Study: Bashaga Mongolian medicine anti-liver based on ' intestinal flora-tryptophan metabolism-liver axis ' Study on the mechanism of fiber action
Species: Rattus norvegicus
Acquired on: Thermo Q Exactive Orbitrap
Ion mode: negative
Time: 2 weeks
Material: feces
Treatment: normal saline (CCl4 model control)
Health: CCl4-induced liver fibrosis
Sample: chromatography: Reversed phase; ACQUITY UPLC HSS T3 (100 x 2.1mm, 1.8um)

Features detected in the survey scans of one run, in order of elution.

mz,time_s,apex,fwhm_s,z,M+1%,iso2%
343.8192,458,1.3e4,15,-,-,-
483.3114,460,2.8e5,9,1,29,-
578.2186,460,1.6e5,9,1,28,-
433.3322,460,9.4e4,9,-,-,-
343.2489,460,9.3e4,15,-,-,-
546.2810,460,9.2e4,9,-,-,-
601.2466,460,7.0e4,7,-,-,-
563.2708,460,6.8e4,9,-,-,-
557.4416,460,6.4e4,9,-,-,-
453.3219,460,3.3e4,37,-,-,-
287.7986,460,3.1e4,24,-,-,-
161.8747,460,2.5e4,17,-,-,-
315.8251,460,2.2e4,13,-,-,-
295.9223,460,1.4e4,24,-,-,-
480.7931,460,1.2e4,18,-,-,-
136.9086,462,9.8e4,46,-,-,-
536.2079,462,7.6e4,9,-,-,-
217.8651,462,7.5e4,35,-,-,-
725.3953,462,5.7e4,18,-,-,-
147.9409,462,5.5e4,44,-,-,-
521.2939,462,4.7e4,11,-,-,-
404.8460,462,4.6e4,22,-,-,-
292.8689,462,3.9e4,26,-,-,-
269.9064,462,3.1e4,35,-,-,-
326.8463,462,2.8e4,18,-,-,-
192.9319,462,2.6e4,48,-,-,-
328.8274,462,2.6e4,13,-,-,-
390.8704,462,2.2e4,37,-,-,-
535.2726,462,2.2e4,22,-,-,-
523.3124,464,2.8e5,13,1,29,12
215.8680,464,9.4e4,33,-,-,-
329.2156,464,7.6e4,20,-,-,-
342.8440,464,6.6e4,33,-,-,-
259.8775,464,6.6e4,24,-,-,-
163.8459,464,5.6e4,33,-,-,-
337.8611,464,5.1e4,39,-,-,-
159.8590,464,3.5e4,31,-,-,-
224.9204,464,3.4e4,18,-,-,-
163.0026,464,2.6e4,50,-,-,-
117.0544,464,2.3e4,26,-,-,-
247.8985,464,1.9e4,33,-,-,-
566.2190,466,6.6e4,9,-,-,-
495.3154,466,6.1e4,11,-,-,-
155.8960,466,5.2e4,68,-,-,-
461.3272,466,3.7e4,9,-,-,-
261.8509,466,3.0e4,26,-,-,-
493.3536,466,2.8e4,24,-,-,-
141.9114,466,2.1e4,24,-,-,-
189.8504,466,2.0e4,20,-,-,-
217.8600,466,1.8e4,50,-,-,-
243.1962,469,1.6e5,9,-,-,-
455.2416,469,1.3e5,11,-,-,-
634.3330,469,9.9e4,9,-,-,-
503.3378,469,9.7e4,9,-,-,-
506.3241,469,8.1e4,7,-,-,-
638.2759,469,6.5e4,9,-,-,-
145.9225,469,5.4e4,76,-,-,-
371.1525,469,5.0e4,7,-,-,-
489.3588,469,4.7e4,13,-,-,-
595.2886,469,4.6e4,11,-,-,-
290.8536,469,4.4e4,33,-,-,-
362.7834,469,3.5e4,37,-,-,-
583.3362,471,3.0e5,11,-,-,-
437.3117,471,1.6e5,9,-,-,-
549.2888,471,6.5e4,9,-,-,-
491.3377,471,5.6e4,24,-,-,-
497.2934,471,3.0e4,43,-,-,-
593.3146,471,2.9e4,9,-,-,-
561.3275,473,1.8e5,9,-,-,-
405.3008,473,1.7e5,9,1,25,-
373.2381,473,1.3e5,7,-,-,-
461.3055,473,1.1e5,7,-,-,-
526.3512,473,1.1e5,9,-,-,-
463.3430,473,3.5e4,22,-,-,-
332.1739,473,3.3e4,15,-,-,-
197.9056,473,3.2e4,33,-,-,-
417.3007,473,2.7e4,13,-,-,-
328.0520,473,1.3e4,13,-,-,-
247.1700,475,1.5e5,9,-,-,-
529.3014,475,5.4e4,9,-,-,-
557.2729,475,4.0e4,11,-,-,-
607.3305,475,3.9e4,9,-,-,-
363.8758,475,2.9e4,44,-,-,-
229.9006,475,2.7e4,20,-,-,-
471.3477,477,1.4e5,13,-,-,-
343.2294,477,5.6e4,17,-,-,-
291.1601,477,2.0e4,30,-,-,-
145.9406,480,4.0e4,48,-,-,-
313.2385,482,3.8e5,11,1,18,-
649.4125,482,3.7e5,9,1,46,-
416.1428,482,3.6e5,11,1,18,29
440.1501,482,3.5e5,11,1,19,-
465.1557,482,3.2e5,11,1,22,21
432.1371,482,3.0e5,13,-,-,-
577.0783,482,2.5e5,11,1,22,14
560.0885,482,2.5e5,13,1,33,-
497.0933,482,2.2e5,13,1,19,-
453.3005,482,2.0e5,6,-,-,-
445.1743,482,1.9e5,11,-,-,-
648.4040,482,1.7e5,9,-,-,-
387.1393,482,1.5e5,11,-,-,-
375.2537,482,1.4e5,9,1,24,-
550.0596,482,1.3e5,13,-,-,-
426.1022,482,1.3e5,11,-,-,-
396.1603,482,1.3e5,11,-,-,-
401.1638,482,1.2e5,13,-,-,-
541.1023,482,1.1e5,11,-,-,-
420.1130,482,9.2e4,11,-,-,-
534.2810,482,7.9e4,6,-,-,-
533.0689,482,7.5e4,11,-,-,-
566.2184,482,7.5e4,9,-,-,-
611.0852,482,7.5e4,13,-,-,-
352.1712,482,7.5e4,13,-,-,-
462.1639,482,7.3e4,11,-,-,-
476.1461,482,6.6e4,20,-,-,-
559.0926,482,6.0e4,13,-,-,-
339.1998,482,5.9e4,15,-,-,-
427.2009,482,5.6e4,11,-,-,-
389.1380,482,5.4e4,15,-,-,-
429.3005,482,5.2e4,13,-,-,-
689.0284,482,5.1e4,13,-,-,-
245.9028,482,4.2e4,43,-,-,-
457.2957,482,2.9e4,15,-,-,-
414.1584,484,2.8e5,11,-,-,-
433.2179,484,2.3e5,11,-,-,-
135.8936,484,2.2e5,22,-,-,-
482.1457,484,2.1e5,11,1,14,-
449.1272,484,2.1e5,13,1,33,32
485.3273,484,1.8e5,11,-,-,-
395.1727,484,1.7e5,13,-,-,-
462.0788,484,1.6e5,11,-,-,-
438.1713,484,1.6e5,13,1,38,-
333.2203,484,1.4e5,9,-,-,-
106.0397,484,1.3e5,11,-,-,-
255.1963,484,1.3e5,9,-,-,-
479.1543,484,1.2e5,13,-,-,-
459.1560,484,1.1e5,13,1,17,-
329.2155,484,1.0e5,17,-,-,-
381.2051,484,7.1e4,9,-,-,-
325.1842,484,6.1e4,59,-,-,-
447.1693,484,5.5e4,11,-,-,-
481.1499,484,2.5e4,17,-,-,-
455.1263,484,1.8e4,9,-,-,-
455.2416,486,3.3e5,13,1,24,-
442.1658,486,2.5e5,13,1,28,-
293.2123,486,1.9e5,9,1,14,-
299.7302,486,1.7e5,48,1,16,-
177.8439,486,7.6e4,28,-,-,-
434.1335,486,7.5e4,13,-,-,-
647.4160,486,5.7e4,9,-,-,-
241.7932,486,5.2e4,43,-,-,-
134.8956,486,4.9e4,26,-,-,-
475.3425,486,4.9e4,11,-,-,-
293.7415,486,4.5e4,15,-,-,-
279.7671,486,4.3e4,19,-,-,-
698.9100,486,4.0e4,28,-,-,-
248.9216,486,3.9e4,17,-,-,-
655.4781,486,3.6e4,26,-,-,-
223.9113,486,1.4e4,24,-,-,-
567.3529,488,3.1e5,11,1,40,-
284.2231,488,3.0e5,7,-,-,-
596.1931,488,6.8e4,9,-,-,-
179.8410,488,6.1e4,17,-,-,-
481.2594,488,4.8e4,15,-,-,-
433.1406,488,4.7e4,13,-,-,-
439.2851,488,4.6e4,11,-,-,-
565.0808,488,4.1e4,22,-,-,-
461.3634,488,3.9e4,9,-,-,-
277.1443,490,6.0e4,9,-,-,-
410.3275,490,5.7e4,9,-,-,-
451.3432,490,4.5e4,7,-,-,-
158.9776,490,2.9e4,13,-,-,-
320.8863,490,2.6e4,15,-,-,-
554.3454,493,1.4e5,7,-,-,-
505.3014,493,8.3e4,9,-,-,-
125.8979,493,3.6e4,24,-,-,-
523.3636,493,3.2e4,15,-,-,-
120.8974,493,3.1e4,13,-,-,-
345.2448,493,2.9e4,24,-,-,-
277.7701,493,2.8e4,41,-,-,-
337.2384,495,8.4e4,13,-,-,-
592.3618,495,7.4e4,9,-,-,-
246.8638,495,4.8e4,39,-,-,-
576.2034,495,3.5e4,9,-,-,-
314.8176,495,3.4e4,28,-,-,-
408.7887,495,3.1e4,24,-,-,-
476.7760,495,3.0e4,37,-,-,-
381.9599,495,1.9e4,24,-,-,-
215.8680,497,1.6e5,30,-,-,-
225.8969,497,8.6e4,37,-,-,-
610.3386,497,5.1e4,9,-,-,-
404.8461,497,4.1e4,30,-,-,-
552.3676,497,4.0e4,6,-,-,-
245.9042,497,3.0e4,28,-,-,-
544.2653,497,2.9e4,11,-,-,-
341.8363,497,2.7e4,20,-,-,-
185.9254,497,2.7e4,30,-,-,-
278.8532,497,2.6e4,26,-,-,-
113.0231,497,2.2e4,22,-,-,-
280.8687,497,1.9e4,26,-,-,-
241.9113,497,1.7e4,15,-,-,-
363.2212,499,3.0e5,13,1,21,-
205.8391,499,1.8e5,71,-,-,-
521.2943,499,1.6e5,13,1,51,-
564.3325,499,1.6e5,11,-,-,-
247.8922,499,1.6e5,39,-,-,-
565.3370,499,1.1e5,9,-,-,-
219.8449,499,1.1e5,37,-,-,-
217.8651,499,1.1e5,30,-,-,-
127.8690,499,1.0e5,33,-,-,-
242.8873,499,8.8e4,30,-,-,-
625.4684,499,8.4e4,30,-,-,-
252.9161,499,7.7e4,30,-,-,-
259.8776,499,7.3e4,30,-,-,-
209.8332,499,6.9e4,35,-,-,-
246.8951,499,5.4e4,28,-,-,-
182.8959,499,4.8e4,41,-,-,-
159.8590,499,4.2e4,28,-,-,-
249.8918,499,3.9e4,41,-,-,-
305.8606,499,3.9e4,22,-,-,-
126.8798,499,3.9e4,52,-,-,-
370.8391,499,3.9e4,22,-,-,-
362.7836,499,3.8e4,39,-,-,-
247.8987,499,3.1e4,13,-,-,-
343.8933,499,2.8e4,26,-,-,-
179.9354,499,2.3e4,20,-,-,-
172.8669,499,2.2e4,17,-,-,-
261.8748,499,2.1e4,22,-,-,-
206.8239,499,2.0e4,13,-,-,-
194.9053,499,2.0e4,9,-,-,-
395.7805,499,2.0e4,17,-,-,-
243.1964,501,2.2e5,9,-,-,-
207.8361,501,1.8e5,46,-,-,-
106.0398,501,1.1e5,24,-,-,-
361.2748,501,1.1e5,9,-,-,-
249.8487,501,8.4e4,37,-,-,-
290.8537,501,4.9e4,39,-,-,-
326.8299,501,4.8e4,35,-,-,-
465.7865,501,4.0e4,20,-,-,-
424.7835,501,3.4e4,17,-,-,-
355.8494,501,3.4e4,33,-,-,-
243.7902,501,3.3e4,39,-,-,-
244.8844,501,3.2e4,24,-,-,-
157.9303,501,2.5e4,22,-,-,-
142.8748,501,2.4e4,24,-,-,-
203.8443,501,2.3e4,30,-,-,-
207.1020,501,2.3e4,45,-,-,-
595.2889,503,3.0e5,11,1,24,-
385.2749,503,2.9e5,9,-,-,-
295.2277,503,2.0e5,13,-,-,-
505.3016,503,7.4e4,7,-,-,-
305.1759,503,5.2e4,17,-,-,-
405.3014,503,3.9e4,11,-,-,-
674.3355,503,2.8e4,9,-,-,-
321.8718,503,2.5e4,37,-,-,-
100.9521,503,2.5e4,33,-,-,-
390.8704,503,2.1e4,17,-,-,-
540.8212,503,2.0e4,17,-,-,-
493.3535,503,1.9e4,11,-,-,-
187.8727,503,1.7e4,20,-,-,-
295.8313,503,1.5e4,20,-,-,-
349.2749,506,2.3e5,7,-,-,-
450.2686,506,1.3e5,7,-,-,-
456.0696,506,9.0e4,11,-,-,-
441.1581,506,8.1e4,11,-,-,-
458.0665,506,8.0e4,9,-,-,-
507.3159,506,6.6e4,22,-,-,-
269.9064,506,4.8e4,24,-,-,-
348.8592,506,3.9e4,54,-,-,-
466.0982,506,3.2e4,17,-,-,-
229.8739,506,2.5e4,26,-,-,-
304.8696,506,2.2e4,39,-,-,-
605.4420,506,2.2e4,15,-,-,-
192.9320,506,2.1e4,39,-,-,-
214.8918,506,2.1e4,20,-,-,-
188.8574,506,2.0e4,15,-,-,-
287.7986,506,1.9e4,15,-,-,-
375.2542,508,2.3e5,7,-,-,-
477.1950,508,1.3e5,7,-,-,-
450.2987,508,8.7e4,11,-,-,-
471.3481,508,5.2e4,11,-,-,-
494.1062,508,3.7e4,13,-,-,-
441.2682,508,3.4e4,9,-,-,-
245.9034,508,3.0e4,83,-,-,-
344.8649,508,2.7e4,30,-,-,-
453.3216,508,2.4e4,24,-,-,-
102.9320,508,2.2e4,24,-,-,-
375.8317,508,2.2e4,11,-,-,-
383.9571,508,1.9e4,20,-,-,-
399.2534,510,2.7e5,11,1,28,-
480.3095,510,2.4e5,7,-,-,-
125.8720,510,1.7e5,30,-,-,-
554.3181,510,1.7e5,9,-,-,-
533.2579,510,1.4e5,11,1,30,-
265.1809,510,1.4e5,11,-,-,-
433.2961,510,8.0e4,7,-,-,-
157.8619,510,7.2e4,35,-,-,-
319.2279,510,7.2e4,7,-,-,-
527.3004,510,6.9e4,11,-,-,-
161.8488,510,5.5e4,35,-,-,-
621.4362,510,4.2e4,39,-,-,-
231.9432,510,3.6e4,26,-,-,-
232.8252,510,3.1e4,43,-,-,-
224.9208,510,2.8e4,15,-,-,-
268.7789,510,2.5e4,26,-,-,-
489.8239,510,2.2e4,15,-,-,-
417.9165,510,2.2e4,15,-,-,-
219.8622,510,2.1e4,15,-,-,-
128.8769,510,1.9e4,33,-,-,-
148.9380,510,1.2e4,24,-,-,-
297.7331,512,3.4e5,46,1,13,-
361.2750,512,3.0e5,9,-,-,-
295.7361,512,2.4e5,46,-,-,-
279.2329,512,1.3e5,11,-,-,-
431.3166,512,1.3e5,9,-,-,-
232.8584,512,9.5e4,30,-,-,-
163.8460,512,5.5e4,35,-,-,-
301.7277,512,3.7e4,22,-,-,-
389.2697,512,3.5e4,17,-,-,-
225.1493,512,3.2e4,41,-,-,-
189.8503,512,3.1e4,33,-,-,-
205.9226,512,2.9e4,52,-,-,-
358.8414,512,2.5e4,17,-,-,-
253.7936,512,2.5e4,13,-,-,-
309.8567,512,2.5e4,30,-,-,-
102.9318,512,2.4e4,17,-,-,-
171.8652,512,2.2e4,17,-,-,-
130.0399,512,2.1e4,30,-,-,-
138.0186,512,1.9e4,17,-,-,-
165.8430,512,1.8e4,20,-,-,-
257.2122,514,2.2e5,9,-,-,-
580.3343,514,1.0e5,9,-,-,-
234.8554,514,7.5e4,28,-,-,-
535.3098,514,7.2e4,13,-,-,-
371.2440,514,6.9e4,7,-,-,-
207.9306,514,6.3e4,35,-,-,-
343.2489,514,5.5e4,7,-,-,-
189.9308,514,3.9e4,30,-,-,-
235.8435,514,3.7e4,37,-,-,-
493.2632,514,3.5e4,13,-,-,-
170.8699,514,3.0e4,28,-,-,-
129.0123,514,2.4e4,30,-,-,-
261.8510,514,2.4e4,26,-,-,-
197.9015,514,2.0e4,24,-,-,-
453.0501,516,2.4e5,7,-,-,-
258.9157,516,9.1e4,91,-,-,-
395.1529,516,8.3e4,13,-,-,-
477.3586,516,7.7e4,11,-,-,-
626.4709,516,3.4e4,33,-,-,-
131.0702,516,2.9e4,17,-,-,-
332.1740,516,2.9e4,24,-,-,-
484.7895,516,2.1e4,35,-,-,-
438.0564,519,2.0e5,7,-,-,-
446.0885,519,1.8e5,7,-,-,-
347.1715,519,1.7e5,9,-,-,-
401.0908,519,1.5e5,9,-,-,-
599.3952,519,5.0e4,9,-,-,-
480.3403,519,3.4e4,20,-,-,-
424.1556,519,3.2e4,11,-,-,-
227.9346,519,2.2e4,26,-,-,-
475.2155,521,3.5e5,6,-,-,-
538.1286,521,2.8e5,6,-,-,-
536.1319,521,2.2e5,6,-,-,-
647.3622,521,1.3e5,13,1,32,-
623.4523,521,7.7e4,72,-,-,-
353.2155,521,4.8e4,9,-,-,-
347.2591,521,4.8e4,9,-,-,-
116.9311,521,4.6e4,77,-,-,-
469.2571,521,4.4e4,22,-,-,-
215.9934,521,3.4e4,7,-,-,-
328.9039,521,2.9e4,35,-,-,-
492.1089,523,6.0e4,54,-,-,-
389.9213,523,3.4e4,41,-,-,-
129.0182,523,2.4e4,24,-,-,-
295.2278,525,2.9e5,9,1,17,-
337.1998,525,2.8e5,9,-,-,-
601.4109,525,1.8e5,9,-,-,-
380.2806,525,1.2e5,7,-,-,-
459.3117,525,6.3e4,9,-,-,-
494.7901,525,4.9e4,9,-,-,-
331.2314,525,4.3e4,15,-,-,-
284.8413,525,3.5e4,15,-,-,-
222.8403,525,3.3e4,13,-,-,-
525.3246,525,2.8e4,28,-,-,-
214.8586,525,2.4e4,13,-,-,-
208.8243,525,2.4e4,13,-,-,-
728.4867,525,2.3e4,22,-,-,-
250.1447,527,3.2e5,11,-,-,-
548.2971,527,1.4e5,6,-,-,-
249.1493,527,7.8e4,11,-,-,-
221.0854,527,4.7e4,30,-,-,-
434.3354,527,3.3e4,11,-,-,-
342.2649,529,3.0e5,9,-,-,-
441.3007,529,2.7e5,9,-,-,-
479.3378,529,1.1e5,11,-,-,-
461.3275,529,8.8e4,13,-,-,-
557.3145,529,4.5e4,11,-,-,-
579.0949,529,4.2e4,15,-,-,-
652.4360,532,3.9e5,6,-,-,-
621.5074,532,3.7e5,6,-,-,-
